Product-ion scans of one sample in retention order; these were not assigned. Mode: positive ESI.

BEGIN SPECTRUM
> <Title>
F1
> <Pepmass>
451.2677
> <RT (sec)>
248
m/z        Height
=====================
140.069    31
153.088    28
212.106    27
287.148    24
335.186    29
393.218    25
415.256    28
416.227    31
449.208    25
451.269    100
END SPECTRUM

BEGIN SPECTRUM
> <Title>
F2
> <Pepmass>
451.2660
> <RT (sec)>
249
m/z        Height
=====================
207.150    21
245.046    18
245.138    27
265.138    22
335.173    19
363.205    20
363.231    17
431.228    18
449.250    25
451.266    100
END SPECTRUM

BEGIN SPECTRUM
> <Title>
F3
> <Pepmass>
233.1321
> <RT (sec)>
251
m/z        Height
=====================
91.056     21
105.069    29
178.077    12
179.085    16
192.094    12
203.083    15
204.090    9
205.102    23
218.107    19
233.131    100
END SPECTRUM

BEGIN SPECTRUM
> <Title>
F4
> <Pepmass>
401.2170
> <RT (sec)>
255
m/z        Height
=====================
141.152    84
166.086    94
175.103    96
247.105    84
345.254    93
373.660    93
378.111    100
383.203    87
387.258    91
390.233    90
END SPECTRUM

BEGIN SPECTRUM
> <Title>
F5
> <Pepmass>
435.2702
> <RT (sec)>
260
m/z        Height
=====================
158.081    20
165.131    18
197.117    18
199.101    16
250.161    18
319.121    17
345.247    17
397.230    17
415.256    16
435.269    100
END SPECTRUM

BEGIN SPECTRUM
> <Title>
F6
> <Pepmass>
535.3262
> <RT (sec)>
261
m/z        Height
=====================
161.057    26
169.094    31
199.095    38
291.153    29
299.055    31
377.273    27
385.183    27
409.217    30
517.308    28
535.322    100
END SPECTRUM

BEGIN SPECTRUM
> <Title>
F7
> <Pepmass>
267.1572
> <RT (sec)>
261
m/z        Height
=====================
85.069     51
127.071    33
164.981    39
166.075    30
180.085    31
195.115    38
207.127    30
221.155    49
231.137    32
267.157    100
END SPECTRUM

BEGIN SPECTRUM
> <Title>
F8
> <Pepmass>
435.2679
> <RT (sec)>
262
m/z        Height
=====================
131.051    76
169.081    79
187.083    73
193.074    89
203.124    100
221.117    73
264.067    76
299.234    78
327.140    76
433.260    81
END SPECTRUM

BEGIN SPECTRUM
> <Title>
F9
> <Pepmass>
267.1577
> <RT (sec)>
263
m/z        Height
=====================
83.084     37
115.078    35
135.103    39
158.106    37
173.091    42
174.099    34
191.101    34
227.114    44
249.181    37
267.158    100
END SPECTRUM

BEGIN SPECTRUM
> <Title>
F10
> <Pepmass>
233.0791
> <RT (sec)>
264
m/z        Height
=====================
153.093    23
171.103    20
175.042    17
181.061    21
196.821    22
198.969    26
199.151    23
215.121    18
217.144    100
233.080    31
END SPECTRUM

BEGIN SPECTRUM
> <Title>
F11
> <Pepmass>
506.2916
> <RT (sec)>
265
m/z        Height
=====================
102.094    69
185.111    64
245.139    98
246.138    89
295.159    82
305.116    78
383.760    95
423.344    73
441.111    69
503.274    100
END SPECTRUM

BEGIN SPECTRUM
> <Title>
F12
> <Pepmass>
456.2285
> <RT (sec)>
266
m/z        Height
=====================
167.102    10
211.028    10
211.091    13
211.125    10
239.127    100
240.123    20
421.265    15
454.237    11
454.324    10
456.229    32
END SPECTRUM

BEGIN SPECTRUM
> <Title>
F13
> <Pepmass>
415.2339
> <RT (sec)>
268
m/z        Height
=====================
85.067     45
164.042    41
171.108    61
179.076    39
189.114    37
227.131    96
237.126    37
243.121    53
279.143    45
415.237    100
END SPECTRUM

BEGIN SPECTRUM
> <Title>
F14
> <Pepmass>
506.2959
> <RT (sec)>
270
m/z        Height
=====================
171.100    40
189.117    37
191.108    52
207.239    49
227.130    100
245.140    59
261.122    36
283.160    36
293.983    36
471.264    46
END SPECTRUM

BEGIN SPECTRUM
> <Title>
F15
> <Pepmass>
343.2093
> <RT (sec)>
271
m/z        Height
=====================
97.031     22
99.058     22
105.032    25
151.074    28
157.125    26
177.984    26
257.139    30
291.204    33
296.202    25
343.206    100
END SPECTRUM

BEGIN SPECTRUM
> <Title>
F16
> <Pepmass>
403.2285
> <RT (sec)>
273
m/z        Height
=====================
143.088    49
151.113    58
213.121    51
229.141    57
301.191    59
305.199    64
350.959    59
367.262    74
385.220    100
387.277    51
END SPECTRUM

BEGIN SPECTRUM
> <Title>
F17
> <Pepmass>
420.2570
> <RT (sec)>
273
m/z        Height
=====================
121.103    37
151.113    39
189.113    100
215.125    83
227.130    42
228.128    36
251.089    35
301.105    36
386.226    53
401.253    67
END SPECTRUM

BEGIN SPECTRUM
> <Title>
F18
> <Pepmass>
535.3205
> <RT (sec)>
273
m/z        Height
=====================
153.129    34
161.097    36
167.068    35
227.180    34
235.052    35
379.198    35
393.270    34
462.490    40
533.297    51
535.321    100
END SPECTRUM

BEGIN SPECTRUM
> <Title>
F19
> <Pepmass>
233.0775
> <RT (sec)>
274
m/z        Height
=====================
111.044    22
171.140    24
177.783    19
197.125    41
210.110    37
215.163    30
223.102    40
233.081    100
END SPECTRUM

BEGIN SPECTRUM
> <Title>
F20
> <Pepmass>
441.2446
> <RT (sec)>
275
m/z        Height
=====================
123.045    34
137.095    34
199.157    41
217.124    34
231.125    36
253.144    35
292.236    41
425.265    35
439.229    100
441.243    33
END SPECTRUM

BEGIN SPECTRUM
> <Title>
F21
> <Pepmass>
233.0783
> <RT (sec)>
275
m/z        Height
=====================
145.102    27
160.994    32
173.085    51
199.067    36
214.013    48
215.008    33
216.056    25
216.141    32
233.081    100
END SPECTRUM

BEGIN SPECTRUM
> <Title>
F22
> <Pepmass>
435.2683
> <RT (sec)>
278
m/z        Height
=====================
127.116    40
187.140    42
237.794    51
276.165    36
377.234    36
382.675    43
397.219    39
417.263    40
433.260    56
435.271    100
END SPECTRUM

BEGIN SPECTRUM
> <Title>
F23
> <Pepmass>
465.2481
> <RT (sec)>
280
m/z        Height
=====================
133.069    24
145.126    31
231.122    33
291.164    26
320.817    26
355.907    24
383.180    30
383.221    26
430.248    39
465.247    100
END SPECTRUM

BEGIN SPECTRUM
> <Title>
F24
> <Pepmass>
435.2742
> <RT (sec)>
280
m/z        Height
=====================
124.044    28
192.084    32
198.868    30
259.154    29
291.148    31
312.705    33
389.224    40
399.235    42
412.784    34
435.273    100
END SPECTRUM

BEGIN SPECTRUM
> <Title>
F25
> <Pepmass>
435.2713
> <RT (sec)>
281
m/z        Height
=====================
97.105     28
107.089    29
181.160    29
207.158    29
226.075    29
249.014    30
285.069    30
365.204    30
433.215    47
435.274    100
END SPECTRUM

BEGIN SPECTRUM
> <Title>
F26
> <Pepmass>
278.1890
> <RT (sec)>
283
m/z        Height
=====================
95.090     64
123.081    52
125.099    50
154.090    55
179.084    66
205.101    50
233.141    92
251.083    53
255.999    55
278.189    100
END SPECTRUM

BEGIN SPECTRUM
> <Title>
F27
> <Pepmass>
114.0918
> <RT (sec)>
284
m/z        Height
=====================
97.068     14
114.091    100
END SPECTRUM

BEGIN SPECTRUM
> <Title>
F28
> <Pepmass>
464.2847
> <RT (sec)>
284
m/z        Height
=====================
139.111    43
149.057    100
207.107    27
237.096    27
241.141    40
334.974    27
401.214    27
429.251    33
431.257    27
462.291    31
END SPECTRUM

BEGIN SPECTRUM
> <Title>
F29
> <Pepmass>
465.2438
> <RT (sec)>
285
m/z        Height
=====================
89.065     45
139.048    56
141.107    48
145.100    60
149.070    51
161.034    51
209.120    47
251.187    48
378.192    50
465.246    100
END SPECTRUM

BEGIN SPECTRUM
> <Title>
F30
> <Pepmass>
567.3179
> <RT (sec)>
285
m/z        Height
=====================
155.051    88
163.084    76
209.074    77
213.112    76
233.124    81
291.119    92
318.163    80
399.703    80
415.238    86
565.371    100
END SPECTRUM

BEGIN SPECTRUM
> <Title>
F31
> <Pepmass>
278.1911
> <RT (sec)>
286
m/z        Height
=====================
131.048    57
153.090    51
171.135    42
185.047    41
193.102    46
218.106    41
233.128    53
237.099    54
265.157    46
278.189    100
END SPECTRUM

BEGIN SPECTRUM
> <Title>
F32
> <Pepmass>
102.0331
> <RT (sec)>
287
m/z        Height
=====================
79.018     35
81.706     32
87.799     37
88.023     100
95.138     4
99.529     37
END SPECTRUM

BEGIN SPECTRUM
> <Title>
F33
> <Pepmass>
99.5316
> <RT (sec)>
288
m/z        Height
=====================
90.525     54
97.027     58
99.531     100
END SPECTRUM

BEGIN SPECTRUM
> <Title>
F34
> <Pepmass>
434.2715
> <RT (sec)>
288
m/z        Height
=====================
123.087    54
125.099    49
155.110    47
166.155    57
189.114    61
227.134    77
245.143    64
302.790    54
399.235    92
400.236    100
END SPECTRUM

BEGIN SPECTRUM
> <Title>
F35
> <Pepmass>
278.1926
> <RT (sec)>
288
m/z        Height
=====================
95.084     43
131.005    61
155.081    43
171.140    42
176.080    44
189.062    44
192.109    48
216.091    43
233.130    100
278.195    59
END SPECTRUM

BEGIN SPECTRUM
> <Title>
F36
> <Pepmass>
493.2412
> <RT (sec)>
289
m/z        Height
=====================
147.115    20
173.169    21
227.138    21
249.112    21
365.174    20
373.141    22
436.252    20
459.317    19
491.280    28
493.239    100
END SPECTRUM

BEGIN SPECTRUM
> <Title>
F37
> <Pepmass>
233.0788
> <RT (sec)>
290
m/z        Height
=====================
153.129    27
173.083    29
175.066    27
186.097    12
187.034    25
188.090    24
197.120    27
227.210    25
233.079    100
END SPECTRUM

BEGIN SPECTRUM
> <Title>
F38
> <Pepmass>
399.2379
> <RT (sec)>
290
m/z        Height
=====================
95.049     82
113.060    89
127.080    89
135.085    100
196.205    84
217.106    87
368.089    100
375.214    94
378.351    89
383.250    83
END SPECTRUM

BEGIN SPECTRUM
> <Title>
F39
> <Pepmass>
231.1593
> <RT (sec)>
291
m/z        Height
=====================
97.101     15
121.064    16
121.105    18
139.111    25
156.070    19
164.932    14
191.828    14
203.136    14
224.021    16
231.161    100
END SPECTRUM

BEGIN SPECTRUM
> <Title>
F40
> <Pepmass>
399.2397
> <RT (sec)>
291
m/z        Height
=====================
101.060    57
127.114    61
192.078    59
199.073    55
201.120    59
209.117    100
241.138    58
337.227    61
345.240    55
365.265    68
END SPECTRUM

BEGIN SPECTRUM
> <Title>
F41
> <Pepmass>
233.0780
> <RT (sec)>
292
m/z        Height
=====================
122.055    43
151.077    40
177.129    37
188.066    39
192.961    40
196.050    49
197.151    46
199.180    42
216.126    41
233.081    100
END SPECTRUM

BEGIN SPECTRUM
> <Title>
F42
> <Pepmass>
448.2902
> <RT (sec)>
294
m/z        Height
=====================
125.098    36
133.065    50
171.098    49
225.126    39
227.127    100
245.141    65
255.106    37
297.133    52
322.151    38
413.256    47
END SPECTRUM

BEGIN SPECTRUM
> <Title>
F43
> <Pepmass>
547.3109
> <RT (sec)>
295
m/z        Height
=====================
143.109    60
213.110    52
227.128    72
333.176    63
371.240    55
373.224    55
387.198    88
402.219    52
511.287    52
529.302    100
END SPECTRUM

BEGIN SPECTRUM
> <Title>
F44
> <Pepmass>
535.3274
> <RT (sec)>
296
m/z        Height
=====================
184.069    37
201.016    39
311.149    43
346.215    48
349.062    37
376.058    39
377.188    46
533.253    38
533.306    45
535.326    100
END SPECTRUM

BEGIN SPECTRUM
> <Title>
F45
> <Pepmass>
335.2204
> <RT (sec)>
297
m/z        Height
=====================
93.075     56
95.082     57
167.071    60
173.119    65
186.114    57
207.130    68
250.092    60
311.149    55
320.216    53
333.210    100
END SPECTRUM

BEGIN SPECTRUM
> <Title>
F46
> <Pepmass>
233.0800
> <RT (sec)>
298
m/z        Height
=====================
99.082     48
105.048    9
129.051    27
139.078    10
201.061    43
210.073    51
215.137    35
217.109    31
233.078    100
END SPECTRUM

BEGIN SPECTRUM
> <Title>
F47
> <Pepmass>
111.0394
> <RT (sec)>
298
m/z        Height
=====================
87.001     96
88.023     80
97.030     77
99.013     100
END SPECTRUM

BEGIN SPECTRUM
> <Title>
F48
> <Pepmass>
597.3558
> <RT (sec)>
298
m/z        Height
=====================
87.044     35
157.108    31
168.116    47
211.114    38
224.110    32
374.217    37
421.220    31
595.327    100
595.388    38
597.362    96
END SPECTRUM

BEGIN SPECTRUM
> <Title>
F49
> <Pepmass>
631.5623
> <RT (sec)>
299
m/z        Height
=====================
250.249    13
262.251    7
278.248    9
280.261    49
281.266    20
298.274    19
316.285    100
317.287    17
473.301    5
565.186    5
END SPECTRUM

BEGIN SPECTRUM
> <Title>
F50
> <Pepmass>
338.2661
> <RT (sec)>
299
m/z        Height
=====================
125.094    9
149.126    9
207.173    9
223.129    9
237.077    8
265.089    7
293.202    8
321.241    9
333.238    11
338.269    100
END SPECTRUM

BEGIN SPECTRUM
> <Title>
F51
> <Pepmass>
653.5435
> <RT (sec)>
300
m/z        Height
=====================
129.164    8
178.096    9
193.163    7
313.123    7
316.281    9
338.266    100
339.267    21
460.244    7
472.942    7
651.383    18
END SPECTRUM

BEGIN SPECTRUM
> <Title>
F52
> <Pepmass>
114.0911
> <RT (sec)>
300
m/z        Height
=====================
80.403     8
96.077     16
99.527     5
108.424    25
114.093    100
END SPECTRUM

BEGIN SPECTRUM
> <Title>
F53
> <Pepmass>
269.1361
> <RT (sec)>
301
m/z        Height
=====================
169.022    11
169.076    13
177.073    13
206.110    17
215.090    10
224.169    12
247.080    14
251.196    11
261.113    13
269.137    100
END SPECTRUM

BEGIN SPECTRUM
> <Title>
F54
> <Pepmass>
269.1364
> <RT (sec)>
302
m/z        Height
=====================
121.117    21
122.838    20
136.126    19
233.194    20
235.208    20
237.184    20
251.117    20
258.259    24
267.155    25
269.134    100
END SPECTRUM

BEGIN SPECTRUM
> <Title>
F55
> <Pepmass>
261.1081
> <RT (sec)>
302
m/z        Height
=====================
81.072     34
121.067    42
126.065    33
171.122    39
209.183    27
227.174    48
228.130    36
238.107    41
243.077    38
261.112    100
END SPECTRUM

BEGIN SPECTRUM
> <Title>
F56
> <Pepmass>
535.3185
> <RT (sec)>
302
m/z        Height
=====================
133.100    47
184.074    100
209.756    51
245.130    44
316.301    46
400.186    47
532.367    43
533.266    46
533.314    89
535.318    55
END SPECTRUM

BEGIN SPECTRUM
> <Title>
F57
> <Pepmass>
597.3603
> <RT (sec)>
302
m/z        Height
=====================
101.060    31
181.122    31
337.197    30
387.234    31
437.211    34
459.754    32
491.296    33
595.279    44
595.344    36
597.359    100
END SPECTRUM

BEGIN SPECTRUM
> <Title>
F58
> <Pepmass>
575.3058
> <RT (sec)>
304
m/z        Height
=====================
91.053     67
219.141    57
368.265    66
387.215    55
388.213    58
415.231    61
476.242    64
539.295    55
573.302    88
575.314    100
END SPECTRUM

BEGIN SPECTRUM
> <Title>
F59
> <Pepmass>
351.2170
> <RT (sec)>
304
m/z        Height
=====================
109.065    39
135.114    52
146.049    50
220.149    38
272.258    47
297.144    54
304.148    45
317.213    51
343.321    42
351.216    100
END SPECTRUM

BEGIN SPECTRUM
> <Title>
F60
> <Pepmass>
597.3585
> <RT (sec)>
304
m/z        Height
=====================
94.073     42
111.078    49
155.073    47
221.147    42
247.139    46
257.876    38
272.179    42
477.006    42
595.350    52
597.364    100
END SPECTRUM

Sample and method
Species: Homo sapiens
Instrument: maXis
Method: C18 reverse phase, ESI positive, maXis
Extract: ethanol-water (1:1)
Material: skin swab
Clinical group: psoriasis
Data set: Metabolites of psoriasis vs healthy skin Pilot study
